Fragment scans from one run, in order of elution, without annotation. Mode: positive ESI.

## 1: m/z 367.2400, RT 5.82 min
x=91.058 y=100
x=93.075 y=17
x=103.058 y=36
x=105.073 y=28
x=117.073 y=15
x=119.054 y=43
x=123.046 y=12
x=129.075 y=14
x=145.109 y=14
x=155.092 y=14

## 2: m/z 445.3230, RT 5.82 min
x=91.057 y=58
x=93.074 y=91
x=105.074 y=96
x=107.090 y=46
x=119.091 y=82
x=131.092 y=69
x=143.090 y=53
x=145.107 y=100
x=195.123 y=46
x=197.140 y=59

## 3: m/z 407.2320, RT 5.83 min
x=112.073 y=12
x=213.096 y=13
x=252.149 y=14
x=279.099 y=15
x=326.071 y=10
x=338.862 y=12
x=356.868 y=22
x=363.204 y=55
x=391.231 y=11
x=407.230 y=100

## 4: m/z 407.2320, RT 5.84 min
x=173.142 y=21
x=187.923 y=16
x=201.121 y=27
x=213.100 y=19
x=221.017 y=18
x=243.141 y=22
x=338.862 y=20
x=338.877 y=18
x=363.209 y=100
x=407.228 y=75

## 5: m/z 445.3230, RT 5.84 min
x=91.059 y=88
x=93.073 y=74
x=95.090 y=50
x=105.075 y=100
x=119.090 y=70
x=131.091 y=89
x=145.106 y=96
x=169.107 y=56
x=171.124 y=71
x=223.159 y=50

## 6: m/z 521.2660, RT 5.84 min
x=84.045 y=32
x=86.102 y=19
x=95.086 y=15
x=130.058 y=11
x=180.107 y=14
x=183.129 y=11
x=201.132 y=17
x=233.144 y=11
x=261.129 y=11
x=521.265 y=100

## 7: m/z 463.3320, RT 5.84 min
x=91.058 y=73
x=95.089 y=65
x=105.074 y=83
x=119.090 y=66
x=131.090 y=67
x=143.091 y=81
x=145.105 y=100
x=157.107 y=58
x=171.123 y=56
x=183.124 y=69

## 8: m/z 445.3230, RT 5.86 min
x=91.058 y=79
x=93.073 y=71
x=105.074 y=100
x=107.090 y=56
x=119.090 y=62
x=143.089 y=73
x=145.106 y=91
x=157.108 y=70
x=169.107 y=54
x=183.124 y=60

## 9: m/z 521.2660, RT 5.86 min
x=86.100 y=17
x=136.042 y=9
x=149.027 y=10
x=180.107 y=28
x=185.179 y=8
x=215.145 y=9
x=280.199 y=13
x=293.150 y=13
x=390.122 y=22
x=521.269 y=100

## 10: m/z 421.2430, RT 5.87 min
x=141.090 y=8
x=146.987 y=100
x=147.061 y=8
x=147.982 y=13
x=165.064 y=17
x=203.050 y=18
x=221.063 y=51
x=279.130 y=14
x=321.154 y=54
x=421.247 y=12

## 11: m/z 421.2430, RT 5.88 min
x=146.987 y=100
x=148.989 y=6
x=152.075 y=4
x=203.052 y=8
x=221.063 y=35
x=222.071 y=4
x=321.122 y=26
x=321.156 y=31
x=350.087 y=6
x=421.243 y=9

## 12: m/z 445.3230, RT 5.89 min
x=91.059 y=58
x=93.074 y=43
x=95.091 y=64
x=105.073 y=93
x=119.090 y=54
x=131.091 y=61
x=133.107 y=58
x=143.091 y=55
x=145.106 y=100
x=183.124 y=49

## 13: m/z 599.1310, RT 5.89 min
x=209.061 y=35
x=236.067 y=57
x=241.032 y=47
x=248.070 y=31
x=266.088 y=100
x=298.058 y=88
x=299.074 y=83
x=356.099 y=99
x=358.989 y=48
x=541.299 y=59

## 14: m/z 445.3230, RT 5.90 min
x=91.059 y=65
x=93.075 y=60
x=95.090 y=53
x=105.074 y=89
x=119.091 y=77
x=131.091 y=54
x=143.091 y=65
x=145.107 y=100
x=157.104 y=64
x=195.124 y=60

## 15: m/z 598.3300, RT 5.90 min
x=179.053 y=16
x=241.032 y=28
x=266.088 y=43
x=281.068 y=29
x=298.054 y=68
x=299.069 y=37
x=356.099 y=24
x=541.307 y=23
x=542.312 y=39
x=598.332 y=100

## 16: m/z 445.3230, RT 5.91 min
x=91.059 y=70
x=93.075 y=82
x=105.073 y=73
x=107.092 y=53
x=119.090 y=57
x=131.091 y=88
x=143.091 y=61
x=145.108 y=100
x=157.107 y=61
x=169.108 y=54

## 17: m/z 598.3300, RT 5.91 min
x=214.085 y=20
x=241.036 y=19
x=248.085 y=23
x=266.076 y=59
x=298.053 y=63
x=299.072 y=36
x=356.111 y=50
x=484.271 y=28
x=541.298 y=31
x=598.333 y=100

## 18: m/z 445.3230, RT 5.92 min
x=91.059 y=60
x=93.074 y=54
x=105.074 y=100
x=131.090 y=72
x=143.091 y=59
x=145.107 y=62
x=155.091 y=48
x=169.108 y=51
x=181.106 y=55
x=195.121 y=47

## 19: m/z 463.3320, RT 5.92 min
x=91.059 y=90
x=93.075 y=77
x=95.090 y=81
x=105.073 y=100
x=119.092 y=73
x=131.089 y=80
x=145.107 y=82
x=157.109 y=75
x=183.124 y=66
x=185.139 y=61

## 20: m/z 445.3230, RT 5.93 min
x=91.059 y=90
x=93.075 y=75
x=105.074 y=59
x=131.091 y=75
x=133.105 y=46
x=143.090 y=53
x=145.106 y=100
x=157.107 y=52
x=159.122 y=44
x=183.123 y=48

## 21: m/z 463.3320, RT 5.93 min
x=93.075 y=71
x=95.090 y=63
x=105.075 y=93
x=107.091 y=64
x=119.092 y=87
x=145.106 y=100
x=157.107 y=62
x=169.107 y=53
x=171.123 y=72
x=183.122 y=96

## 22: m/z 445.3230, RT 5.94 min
x=91.058 y=79
x=93.072 y=52
x=105.075 y=96
x=119.090 y=100
x=131.090 y=69
x=143.090 y=61
x=145.106 y=95
x=147.121 y=54
x=157.107 y=47
x=169.105 y=62

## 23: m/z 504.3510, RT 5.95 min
x=91.059 y=7
x=137.074 y=38
x=138.077 y=5
x=172.018 y=2
x=181.110 y=4
x=249.109 y=3
x=250.099 y=4
x=455.147 y=4
x=459.331 y=3
x=504.354 y=100

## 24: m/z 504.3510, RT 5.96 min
x=86.101 y=3
x=91.062 y=3
x=137.074 y=45
x=147.060 y=3
x=223.810 y=3
x=243.193 y=3
x=248.106 y=3
x=373.144 y=3
x=375.306 y=4
x=504.357 y=100

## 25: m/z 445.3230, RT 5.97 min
x=91.058 y=58
x=93.074 y=78
x=105.074 y=100
x=119.091 y=79
x=133.107 y=45
x=143.092 y=67
x=145.106 y=76
x=183.121 y=55
x=185.139 y=48
x=197.140 y=43

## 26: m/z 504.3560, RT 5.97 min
x=86.100 y=3
x=91.058 y=4
x=137.074 y=28
x=137.126 y=6
x=138.074 y=3
x=208.133 y=3
x=391.119 y=4
x=407.796 y=3
x=486.336 y=8
x=504.356 y=100

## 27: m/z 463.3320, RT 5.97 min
x=91.058 y=58
x=105.073 y=77
x=119.091 y=68
x=133.107 y=72
x=143.092 y=56
x=145.108 y=100
x=157.104 y=64
x=171.123 y=71
x=183.124 y=59
x=185.138 y=69

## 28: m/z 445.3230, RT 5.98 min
x=91.059 y=52
x=93.075 y=79
x=105.074 y=100
x=133.107 y=61
x=143.089 y=91
x=145.108 y=88
x=155.090 y=50
x=157.105 y=60
x=159.123 y=53
x=181.107 y=53

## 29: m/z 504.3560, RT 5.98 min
x=86.099 y=5
x=91.057 y=5
x=137.073 y=29
x=138.080 y=8
x=149.132 y=4
x=219.188 y=5
x=407.302 y=3
x=414.307 y=4
x=486.339 y=4
x=504.352 y=100

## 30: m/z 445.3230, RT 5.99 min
x=91.058 y=69
x=93.075 y=77
x=105.075 y=89
x=133.106 y=49
x=143.090 y=60
x=145.107 y=100
x=155.091 y=46
x=157.109 y=59
x=169.109 y=50
x=171.124 y=45

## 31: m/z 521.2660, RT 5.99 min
x=74.006 y=27
x=84.049 y=39
x=86.101 y=66
x=102.063 y=14
x=107.048 y=15
x=133.105 y=12
x=141.105 y=16
x=201.131 y=17
x=503.310 y=18
x=521.259 y=100

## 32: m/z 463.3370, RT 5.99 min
x=93.075 y=71
x=105.075 y=76
x=107.090 y=63
x=119.091 y=62
x=143.091 y=69
x=145.105 y=100
x=157.109 y=66
x=159.121 y=65
x=169.109 y=66
x=171.124 y=72

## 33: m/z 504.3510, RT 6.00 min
x=84.052 y=5
x=91.051 y=4
x=91.060 y=6
x=93.071 y=10
x=106.084 y=4
x=131.094 y=4
x=137.074 y=58
x=201.160 y=12
x=248.109 y=4
x=504.356 y=100

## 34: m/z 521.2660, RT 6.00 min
x=84.048 y=30
x=86.100 y=60
x=95.086 y=18
x=115.059 y=20
x=130.053 y=30
x=164.940 y=20
x=199.188 y=17
x=227.181 y=15
x=377.075 y=17
x=521.264 y=100

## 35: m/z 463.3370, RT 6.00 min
x=91.060 y=70
x=95.091 y=73
x=105.074 y=67
x=119.091 y=82
x=131.091 y=68
x=133.107 y=66
x=145.106 y=100
x=157.105 y=90
x=171.123 y=75
x=183.125 y=88

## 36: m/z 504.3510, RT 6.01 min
x=86.099 y=11
x=127.124 y=9
x=137.074 y=55
x=148.045 y=8
x=201.131 y=8
x=247.167 y=8
x=402.092 y=10
x=468.714 y=11
x=486.354 y=17
x=504.351 y=100

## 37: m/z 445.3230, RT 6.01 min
x=91.059 y=51
x=93.074 y=44
x=105.074 y=100
x=119.090 y=53
x=131.091 y=52
x=133.106 y=48
x=143.092 y=58
x=145.106 y=79
x=183.121 y=41
x=195.123 y=45

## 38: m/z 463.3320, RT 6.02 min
x=91.059 y=72
x=93.073 y=68
x=95.091 y=66
x=105.075 y=93
x=119.090 y=72
x=143.092 y=71
x=145.107 y=100
x=159.123 y=72
x=183.123 y=85
x=197.141 y=74

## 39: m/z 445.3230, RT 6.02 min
x=91.058 y=54
x=93.073 y=45
x=105.074 y=100
x=119.090 y=49
x=131.090 y=53
x=133.107 y=40
x=143.092 y=41
x=145.106 y=64
x=157.108 y=50
x=195.123 y=47

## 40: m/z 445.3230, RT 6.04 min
x=91.058 y=80
x=93.074 y=73
x=105.074 y=100
x=119.089 y=53
x=131.091 y=81
x=133.106 y=71
x=143.090 y=71
x=145.108 y=80
x=169.108 y=54
x=171.122 y=55

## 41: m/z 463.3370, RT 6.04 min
x=91.058 y=67
x=93.074 y=58
x=105.074 y=65
x=107.091 y=78
x=119.091 y=57
x=143.093 y=56
x=145.106 y=100
x=169.107 y=57
x=171.125 y=60
x=183.123 y=72

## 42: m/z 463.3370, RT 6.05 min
x=91.059 y=69
x=93.074 y=100
x=95.089 y=91
x=105.073 y=99
x=119.091 y=71
x=131.091 y=91
x=145.107 y=100
x=183.125 y=77
x=185.140 y=78
x=197.137 y=63

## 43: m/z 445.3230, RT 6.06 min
x=93.074 y=56
x=105.075 y=100
x=117.075 y=35
x=131.091 y=54
x=133.105 y=53
x=143.091 y=59
x=145.108 y=97
x=181.105 y=45
x=183.125 y=42
x=197.140 y=41

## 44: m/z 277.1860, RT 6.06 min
x=131.088 y=25
x=132.910 y=45
x=133.918 y=83
x=149.911 y=49
x=150.919 y=20
x=159.123 y=22
x=167.927 y=21
x=179.112 y=100
x=219.147 y=24
x=235.174 y=76

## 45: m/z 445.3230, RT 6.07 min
x=91.058 y=68
x=93.074 y=55
x=95.090 y=54
x=105.074 y=100
x=117.074 y=45
x=131.091 y=58
x=143.091 y=64
x=145.106 y=83
x=157.106 y=45
x=181.107 y=54

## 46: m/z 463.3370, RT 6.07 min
x=95.090 y=71
x=105.074 y=91
x=107.090 y=98
x=119.089 y=89
x=131.091 y=73
x=143.091 y=78
x=145.107 y=100
x=169.106 y=71
x=171.123 y=72
x=185.139 y=77

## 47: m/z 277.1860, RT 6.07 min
x=91.059 y=30
x=132.909 y=53
x=133.916 y=80
x=149.911 y=46
x=150.920 y=22
x=151.930 y=22
x=179.115 y=100
x=180.115 y=42
x=235.178 y=91
x=236.183 y=31

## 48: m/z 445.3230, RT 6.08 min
x=91.058 y=64
x=93.074 y=68
x=105.074 y=100
x=119.091 y=54
x=131.091 y=52
x=143.091 y=87
x=145.107 y=72
x=157.107 y=53
x=169.107 y=51
x=185.139 y=51

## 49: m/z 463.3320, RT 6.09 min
x=93.075 y=61
x=95.090 y=45
x=105.072 y=60
x=119.091 y=55
x=131.090 y=71
x=143.091 y=65
x=145.106 y=100
x=171.123 y=54
x=183.123 y=48
x=197.140 y=51

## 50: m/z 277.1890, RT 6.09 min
x=129.072 y=16
x=132.909 y=42
x=133.916 y=51
x=141.070 y=14
x=149.913 y=26
x=150.917 y=22
x=151.926 y=15
x=179.112 y=100
x=219.146 y=17
x=235.180 y=66

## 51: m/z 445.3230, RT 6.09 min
x=91.057 y=96
x=93.073 y=93
x=105.074 y=100
x=119.090 y=63
x=131.092 y=81
x=133.106 y=50
x=143.090 y=79
x=145.107 y=88
x=183.123 y=59
x=197.142 y=48

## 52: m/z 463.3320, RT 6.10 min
x=91.058 y=73
x=93.073 y=72
x=95.091 y=65
x=105.075 y=100
x=107.089 y=52
x=131.091 y=50
x=143.091 y=66
x=145.106 y=91
x=171.121 y=52
x=183.126 y=57

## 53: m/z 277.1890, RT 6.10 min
x=123.049 y=21
x=132.909 y=68
x=133.918 y=80
x=149.913 y=37
x=150.921 y=52
x=151.924 y=37
x=179.109 y=100
x=217.165 y=23
x=219.144 y=21
x=235.175 y=91

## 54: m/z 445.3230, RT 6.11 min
x=91.059 y=61
x=93.072 y=81
x=105.074 y=100
x=119.090 y=78
x=131.090 y=53
x=143.090 y=73
x=145.108 y=81
x=155.091 y=51
x=169.106 y=46
x=183.122 y=53

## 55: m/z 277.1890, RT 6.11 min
x=123.048 y=28
x=132.907 y=51
x=133.916 y=54
x=149.915 y=33
x=150.914 y=71
x=150.925 y=26
x=167.928 y=22
x=179.115 y=100
x=207.113 y=28
x=235.176 y=96

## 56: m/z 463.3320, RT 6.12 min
x=91.058 y=54
x=93.075 y=62
x=105.074 y=100
x=107.090 y=65
x=119.091 y=58
x=143.089 y=57
x=145.107 y=88
x=183.121 y=68
x=195.124 y=53
x=211.156 y=49

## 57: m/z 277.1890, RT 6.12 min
x=122.108 y=20
x=132.910 y=64
x=133.918 y=90
x=149.912 y=89
x=150.919 y=39
x=167.924 y=57
x=179.113 y=100
x=201.050 y=24
x=221.148 y=21
x=235.177 y=46

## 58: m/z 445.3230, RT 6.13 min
x=93.074 y=64
x=95.090 y=38
x=105.074 y=100
x=119.090 y=51
x=131.089 y=42
x=133.106 y=36
x=143.091 y=46
x=145.107 y=56
x=169.107 y=39
x=183.123 y=44

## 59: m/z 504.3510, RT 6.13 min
x=97.074 y=3
x=137.075 y=67
x=207.121 y=3
x=215.138 y=3
x=225.083 y=4
x=248.114 y=9
x=388.138 y=4
x=390.262 y=4
x=459.325 y=3
x=504.356 y=100

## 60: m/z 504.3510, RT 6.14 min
x=121.107 y=4
x=137.074 y=87
x=185.114 y=4
x=249.091 y=3
x=250.980 y=8
x=407.788 y=8
x=411.178 y=6
x=427.010 y=4
x=486.343 y=5
x=504.355 y=100

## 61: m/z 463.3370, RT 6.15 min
x=91.058 y=100
x=95.088 y=58
x=105.075 y=98
x=107.090 y=53
x=131.088 y=63
x=133.105 y=54
x=143.090 y=73
x=145.107 y=90
x=183.122 y=84
x=185.139 y=63

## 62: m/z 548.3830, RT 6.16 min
x=137.073 y=30
x=152.039 y=2
x=194.049 y=2
x=248.109 y=3
x=290.123 y=5
x=308.133 y=13
x=406.302 y=4
x=434.299 y=5
x=512.366 y=3
x=548.381 y=100

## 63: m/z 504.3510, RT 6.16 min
x=56.053 y=5
x=74.031 y=5
x=110.081 y=9
x=137.074 y=91
x=152.043 y=4
x=248.100 y=5
x=355.910 y=16
x=392.277 y=6
x=427.796 y=13
x=504.358 y=100

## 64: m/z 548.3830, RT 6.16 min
x=137.074 y=29
x=137.125 y=2
x=194.056 y=2
x=248.106 y=2
x=290.121 y=6
x=308.130 y=10
x=400.191 y=2
x=406.304 y=6
x=434.304 y=3
x=548.383 y=100

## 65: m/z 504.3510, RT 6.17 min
x=91.056 y=6
x=137.074 y=56
x=252.103 y=6
x=293.035 y=9
x=312.817 y=6
x=392.105 y=6
x=425.815 y=6
x=427.824 y=8
x=462.792 y=6
x=504.354 y=100

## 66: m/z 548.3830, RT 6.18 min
x=137.074 y=24
x=138.072 y=3
x=290.120 y=4
x=291.117 y=2
x=308.132 y=12
x=309.132 y=2
x=406.312 y=4
x=434.300 y=4
x=435.301 y=3
x=548.384 y=100

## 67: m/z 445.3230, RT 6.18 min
x=93.073 y=49
x=105.075 y=92
x=119.089 y=60
x=131.092 y=90
x=133.105 y=63
x=143.089 y=73
x=145.106 y=100
x=157.105 y=57
x=169.107 y=50
x=197.139 y=48

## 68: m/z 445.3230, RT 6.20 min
x=91.059 y=57
x=93.074 y=82
x=95.089 y=73
x=105.074 y=100
x=119.090 y=64
x=131.091 y=72
x=133.107 y=59
x=143.090 y=71
x=145.106 y=93
x=183.124 y=54

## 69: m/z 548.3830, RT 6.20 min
x=137.074 y=32
x=138.079 y=3
x=231.047 y=3
x=248.103 y=4
x=290.119 y=3
x=308.133 y=8
x=364.705 y=4
x=376.072 y=4
x=482.275 y=4
x=548.383 y=100

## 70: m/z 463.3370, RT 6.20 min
x=91.059 y=59
x=93.074 y=52
x=105.074 y=84
x=119.089 y=68
x=133.105 y=59
x=143.091 y=64
x=145.106 y=100
x=171.120 y=54
x=183.123 y=67
x=197.139 y=53

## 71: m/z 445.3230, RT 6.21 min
x=91.058 y=76
x=93.075 y=74
x=105.075 y=89
x=107.090 y=69
x=119.091 y=98
x=131.089 y=100
x=133.107 y=67
x=143.092 y=70
x=145.108 y=97
x=157.108 y=87

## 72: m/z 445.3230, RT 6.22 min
x=93.073 y=75
x=105.075 y=100
x=117.074 y=52
x=119.090 y=68
x=131.091 y=76
x=143.091 y=57
x=145.107 y=71
x=169.109 y=54
x=183.123 y=56
x=195.123 y=74

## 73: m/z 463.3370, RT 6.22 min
x=91.058 y=100
x=93.075 y=74
x=95.090 y=61
x=105.075 y=92
x=119.091 y=89
x=133.106 y=83
x=143.090 y=63
x=145.109 y=75
x=171.123 y=55
x=183.124 y=74

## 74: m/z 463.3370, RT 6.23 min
x=91.058 y=59
x=93.073 y=54
x=95.089 y=73
x=105.075 y=100
x=119.090 y=77
x=145.106 y=70
x=157.106 y=49
x=169.107 y=65
x=171.123 y=59
x=185.140 y=48

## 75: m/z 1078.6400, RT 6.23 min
x=677.404 y=5
x=800.488 y=7
x=801.500 y=3
x=929.607 y=3
x=944.553 y=5
x=945.557 y=3
x=1014.635 y=100
x=1015.638 y=48
x=1016.645 y=9
x=1078.630 y=15

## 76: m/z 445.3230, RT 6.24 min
x=91.060 y=71
x=105.075 y=100
x=119.091 y=55
x=131.091 y=82
x=133.106 y=55
x=143.092 y=69
x=145.108 y=77
x=169.106 y=54
x=171.122 y=63
x=183.124 y=57

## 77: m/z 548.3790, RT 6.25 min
x=114.045 y=10
x=137.074 y=45
x=148.012 y=7
x=157.066 y=18
x=183.085 y=11
x=189.040 y=9
x=231.050 y=31
x=248.109 y=7
x=308.135 y=11
x=548.384 y=100

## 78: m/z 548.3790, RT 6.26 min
x=89.009 y=5
x=137.073 y=43
x=157.066 y=22
x=189.044 y=7
x=199.080 y=9
x=231.051 y=33
x=290.120 y=6
x=308.130 y=9
x=434.302 y=6
x=548.384 y=100

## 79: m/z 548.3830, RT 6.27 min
x=114.042 y=7
x=137.075 y=40
x=138.077 y=6
x=157.066 y=19
x=189.041 y=13
x=231.050 y=55
x=308.133 y=10
x=406.304 y=11
x=434.302 y=7
x=548.386 y=100

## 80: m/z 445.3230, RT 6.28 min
x=91.058 y=66
x=93.074 y=56
x=105.074 y=100
x=107.091 y=63
x=119.091 y=67
x=131.089 y=83
x=133.107 y=56
x=145.106 y=76
x=171.121 y=47
x=183.125 y=48

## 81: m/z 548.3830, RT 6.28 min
x=114.042 y=12
x=131.085 y=5
x=137.075 y=35
x=157.066 y=9
x=183.084 y=8
x=189.042 y=10
x=231.053 y=31
x=406.303 y=6
x=434.298 y=6
x=548.384 y=100

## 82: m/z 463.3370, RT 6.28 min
x=91.058 y=55
x=93.074 y=86
x=95.090 y=60
x=105.075 y=100
x=107.091 y=58
x=143.092 y=64
x=145.107 y=99
x=159.122 y=68
x=171.125 y=55
x=183.123 y=62

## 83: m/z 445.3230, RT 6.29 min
x=91.057 y=69
x=93.074 y=44
x=105.074 y=100
x=119.091 y=42
x=131.091 y=46
x=143.090 y=64
x=145.107 y=63
x=157.106 y=44
x=171.123 y=44
x=195.122 y=43

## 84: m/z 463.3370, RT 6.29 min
x=91.060 y=75
x=93.074 y=77
x=105.074 y=94
x=119.088 y=80
x=131.090 y=60
x=143.092 y=100
x=145.107 y=71
x=157.109 y=58
x=159.124 y=60
x=183.124 y=65

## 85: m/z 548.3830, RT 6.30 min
x=114.044 y=10
x=137.074 y=51
x=138.075 y=8
x=157.066 y=12
x=189.040 y=12
x=231.050 y=43
x=290.108 y=8
x=308.139 y=9
x=406.292 y=9
x=548.385 y=100

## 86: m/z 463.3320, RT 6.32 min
x=93.074 y=72
x=95.091 y=72
x=105.073 y=100
x=131.090 y=66
x=133.107 y=65
x=143.091 y=65
x=145.106 y=99
x=171.123 y=84
x=183.123 y=68
x=197.140 y=63

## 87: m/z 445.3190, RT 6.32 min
x=91.058 y=71
x=93.073 y=71
x=105.074 y=100
x=107.088 y=71
x=119.090 y=68
x=131.089 y=64
x=133.106 y=69
x=143.092 y=100
x=145.108 y=86
x=183.124 y=74

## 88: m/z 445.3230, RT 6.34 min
x=91.059 y=59
x=93.074 y=43
x=105.075 y=100
x=117.076 y=49
x=119.091 y=54
x=131.089 y=61
x=143.091 y=54
x=145.107 y=82
x=169.108 y=57
x=183.121 y=49

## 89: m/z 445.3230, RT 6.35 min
x=93.074 y=66
x=105.075 y=84
x=119.090 y=69
x=129.074 y=58
x=131.091 y=63
x=143.091 y=73
x=145.107 y=100
x=159.123 y=59
x=169.107 y=54
x=183.125 y=62

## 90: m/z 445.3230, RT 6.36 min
x=91.057 y=80
x=93.075 y=53
x=105.075 y=100
x=119.089 y=62
x=131.090 y=57
x=143.092 y=85
x=145.106 y=94
x=169.107 y=49
x=183.123 y=49
x=195.126 y=54

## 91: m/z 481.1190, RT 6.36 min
x=252.961 y=7
x=291.977 y=11
x=292.983 y=26
x=293.992 y=16
x=305.992 y=37
x=306.996 y=8
x=320.004 y=13
x=376.072 y=100
x=377.074 y=15
x=378.069 y=12

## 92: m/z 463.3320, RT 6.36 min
x=91.058 y=56
x=95.091 y=57
x=105.075 y=70
x=131.092 y=56
x=143.091 y=48
x=145.107 y=100
x=157.107 y=47
x=159.122 y=52
x=171.121 y=61
x=183.125 y=49

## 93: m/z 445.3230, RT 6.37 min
x=91.059 y=52
x=93.074 y=54
x=105.075 y=100
x=119.091 y=34
x=131.091 y=52
x=143.090 y=53
x=145.105 y=86
x=157.108 y=43
x=195.122 y=34
x=197.139 y=49

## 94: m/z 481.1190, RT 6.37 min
x=252.963 y=6
x=291.972 y=9
x=292.983 y=21
x=293.990 y=13
x=305.992 y=26
x=306.998 y=5
x=320.007 y=8
x=376.072 y=100
x=377.075 y=17
x=378.066 y=18

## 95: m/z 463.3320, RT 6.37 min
x=95.091 y=54
x=105.075 y=71
x=107.090 y=59
x=119.089 y=77
x=131.090 y=62
x=133.105 y=56
x=145.106 y=100
x=159.123 y=61
x=171.124 y=57
x=183.121 y=50

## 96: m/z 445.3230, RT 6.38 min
x=91.058 y=79
x=93.074 y=77
x=105.075 y=100
x=119.090 y=62
x=131.092 y=55
x=143.091 y=66
x=145.105 y=81
x=171.124 y=60
x=183.125 y=47
x=197.142 y=46

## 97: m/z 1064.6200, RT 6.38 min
x=677.407 y=2
x=756.434 y=4
x=887.537 y=3
x=914.583 y=2
x=1000.620 y=100
x=1001.624 y=46
x=1002.623 y=6
x=1064.624 y=12

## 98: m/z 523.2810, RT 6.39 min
x=84.047 y=19
x=86.101 y=25
x=149.101 y=16
x=169.141 y=17
x=184.078 y=17
x=195.078 y=14
x=201.119 y=27
x=277.091 y=18
x=382.356 y=21
x=523.279 y=100

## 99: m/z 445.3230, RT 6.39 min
x=91.059 y=70
x=93.074 y=60
x=95.089 y=58
x=105.075 y=98
x=131.091 y=100
x=143.090 y=66
x=145.107 y=92
x=155.092 y=50
x=169.109 y=59
x=183.123 y=53

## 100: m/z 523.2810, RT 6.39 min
x=72.083 y=21
x=84.047 y=23
x=86.101 y=48
x=102.062 y=21
x=124.118 y=13
x=129.076 y=18
x=213.094 y=19
x=216.102 y=15
x=234.152 y=15
x=523.285 y=100

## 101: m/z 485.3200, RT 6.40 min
x=93.074 y=65
x=109.108 y=100
x=141.956 y=57
x=144.082 y=55
x=159.123 y=59
x=264.980 y=53
x=294.977 y=50
x=323.001 y=64
x=428.101 y=85
x=462.394 y=65

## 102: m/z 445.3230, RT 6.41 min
x=91.058 y=84
x=93.074 y=61
x=105.075 y=100
x=119.088 y=61
x=131.090 y=63
x=143.090 y=48
x=145.107 y=46
x=157.108 y=53
x=183.125 y=58
x=197.140 y=37

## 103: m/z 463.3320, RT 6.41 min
x=91.059 y=61
x=95.089 y=81
x=105.074 y=82
x=107.091 y=55
x=119.091 y=65
x=143.091 y=90
x=145.105 y=100
x=155.091 y=55
x=159.124 y=61
x=183.121 y=65

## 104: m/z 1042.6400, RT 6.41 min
x=233.140 y=29
x=261.134 y=86
x=277.095 y=53
x=324.225 y=39
x=328.195 y=30
x=342.227 y=34
x=360.205 y=57
x=471.263 y=100
x=475.236 y=61
x=489.277 y=30

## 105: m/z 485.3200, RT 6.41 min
x=97.070 y=35
x=188.058 y=95
x=194.923 y=29
x=215.128 y=79
x=247.154 y=49
x=276.106 y=100
x=296.986 y=39
x=308.988 y=77
x=391.091 y=70
x=468.132 y=30

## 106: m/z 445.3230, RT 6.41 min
x=91.058 y=89
x=93.074 y=73
x=95.090 y=55
x=105.075 y=100
x=119.090 y=66
x=131.091 y=72
x=143.090 y=54
x=145.106 y=98
x=157.108 y=66
x=169.106 y=56

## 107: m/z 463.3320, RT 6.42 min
x=105.074 y=83
x=107.091 y=61
x=119.091 y=49
x=131.091 y=49
x=143.092 y=84
x=145.109 y=100
x=169.109 y=50
x=171.122 y=59
x=183.124 y=67
x=197.140 y=46

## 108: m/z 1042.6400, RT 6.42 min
x=233.139 y=44
x=259.081 y=38
x=261.136 y=100
x=277.096 y=48
x=296.209 y=33
x=324.225 y=37
x=360.206 y=54
x=471.261 y=48
x=475.235 y=49
x=602.374 y=31

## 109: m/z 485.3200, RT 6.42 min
x=143.082 y=51
x=169.109 y=33
x=221.136 y=35
x=228.206 y=33
x=310.053 y=35
x=348.204 y=35
x=427.781 y=91
x=441.317 y=100
x=445.800 y=43
x=468.018 y=35

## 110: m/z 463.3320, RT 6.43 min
x=91.058 y=73
x=93.073 y=65
x=105.074 y=100
x=107.090 y=57
x=119.090 y=59
x=145.107 y=88
x=157.108 y=51
x=183.125 y=59
x=185.139 y=56
x=197.139 y=50

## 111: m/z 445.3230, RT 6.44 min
x=91.059 y=100
x=93.074 y=85
x=95.089 y=64
x=105.074 y=99
x=119.090 y=75
x=131.092 y=86
x=133.107 y=67
x=145.108 y=88
x=157.108 y=62
x=169.107 y=67

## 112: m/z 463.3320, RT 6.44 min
x=91.058 y=91
x=93.074 y=77
x=105.074 y=90
x=119.091 y=90
x=143.089 y=70
x=145.107 y=100
x=157.106 y=69
x=173.137 y=65
x=183.122 y=66
x=185.141 y=57

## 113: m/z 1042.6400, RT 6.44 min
x=233.141 y=42
x=259.081 y=33
x=261.138 y=100
x=277.096 y=52
x=296.210 y=51
x=324.226 y=46
x=342.240 y=36
x=360.208 y=59
x=453.250 y=45
x=471.265 y=51

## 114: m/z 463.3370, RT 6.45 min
x=91.059 y=81
x=93.075 y=73
x=105.073 y=83
x=107.090 y=53
x=119.092 y=61
x=133.105 y=79
x=145.107 y=100
x=171.125 y=62
x=183.123 y=61
x=185.138 y=78

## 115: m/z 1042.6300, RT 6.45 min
x=233.139 y=89
x=261.134 y=82
x=277.096 y=56
x=324.225 y=56
x=360.204 y=100
x=411.226 y=47
x=471.269 y=81
x=475.235 y=62
x=489.275 y=70
x=584.361 y=51

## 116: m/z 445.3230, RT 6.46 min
x=91.059 y=41
x=93.074 y=38
x=105.075 y=100
x=119.091 y=36
x=131.089 y=44
x=143.090 y=45
x=145.106 y=50
x=159.121 y=37
x=183.123 y=38
x=221.141 y=36

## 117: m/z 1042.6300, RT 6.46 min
x=233.138 y=39
x=261.135 y=49
x=277.096 y=41
x=296.204 y=36
x=324.233 y=38
x=342.238 y=51
x=360.210 y=100
x=453.257 y=50
x=471.270 y=40
x=475.234 y=53

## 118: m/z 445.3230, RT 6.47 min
x=91.058 y=63
x=95.090 y=54
x=105.075 y=100
x=117.075 y=46
x=119.092 y=75
x=131.091 y=62
x=133.106 y=56
x=145.107 y=96
x=169.109 y=47
x=183.125 y=81
